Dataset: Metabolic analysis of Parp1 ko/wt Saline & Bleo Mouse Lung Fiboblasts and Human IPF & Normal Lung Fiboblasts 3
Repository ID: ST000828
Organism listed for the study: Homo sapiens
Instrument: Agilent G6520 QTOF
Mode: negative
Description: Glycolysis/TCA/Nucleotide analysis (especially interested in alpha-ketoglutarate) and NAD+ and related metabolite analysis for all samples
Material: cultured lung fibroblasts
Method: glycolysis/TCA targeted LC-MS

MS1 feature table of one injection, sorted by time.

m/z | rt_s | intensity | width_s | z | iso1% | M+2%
516.315 | 118 | 6.8e2 | 20 | - | - | -
441.273 | 118 | 6.2e2 | 12 | - | - | -
1063.019 | 118 | 5.7e2 | 11 | - | - | -
781.542 | 118 | 5.6e2 | 10 | - | - | -
846.605 | 119 | 9.9e2 | 18 | - | - | -
235.177 | 119 | 9.9e2 | 17 | - | - | -
377.273 | 119 | 7.9e2 | 7 | - | - | -
344.173 | 119 | 6.2e2 | 10 | - | - | -
439.298 | 120 | 1.5e3 | 20 | - | - | -
404.188 | 120 | 1.3e3 | 8 | - | - | -
788.544 | 120 | 1.0e3 | 30 | - | - | -
279.232 | 120 | 7.5e2 | 23 | - | - | -
831.577 | 120 | 6.6e2 | 23 | - | - | -
1080.009 | 120 | 6.6e2 | 37 | - | - | -
485.276 | 120 | 6.3e2 | 30 | - | - | -
354.851 | 120 | 6.2e2 | 13 | - | - | -
253.093 | 121 | 1.2e3 | 28 | - | - | -
827.580 | 121 | 1.1e3 | 25 | - | - | -
698.554 | 121 | 1.0e3 | 5 | - | - | -
265.106 | 121 | 9.1e2 | 13 | - | - | -
675.508 | 121 | 8.9e2 | 16 | 1 | 62 | -
551.521 | 121 | 8.8e2 | 16 | - | - | -
864.576 | 121 | 8.8e2 | 25 | - | - | -
699.540 | 121 | 8.1e2 | 8 | - | - | -
758.576 | 121 | 7.6e2 | 19 | - | - | -
451.172 | 121 | 7.2e2 | 28 | - | - | -
122.030 | 121 | 6.8e2 | 9 | - | - | -
576.479 | 121 | 6.3e2 | 11 | - | - | -
136.934 | 121 | 6.1e2 | 37 | - | - | -
544.331 | 121 | 5.8e2 | 19 | - | - | -
582.508 | 121 | 5.7e2 | 16 | - | - | -
853.607 | 122 | 1.4e3 | 22 | - | - | -
701.534 | 122 | 1.1e3 | 15 | - | - | -
449.345 | 122 | 1.0e3 | 23 | - | - | -
435.272 | 122 | 9.7e2 | 21 | - | - | -
171.099 | 122 | 9.1e2 | 4 | - | - | -
414.251 | 122 | 8.6e2 | 20 | - | - | -
371.065 | 122 | 8.0e2 | 32 | - | - | -
453.291 | 122 | 7.7e2 | 22 | - | - | -
725.526 | 122 | 7.1e2 | 15 | - | - | -
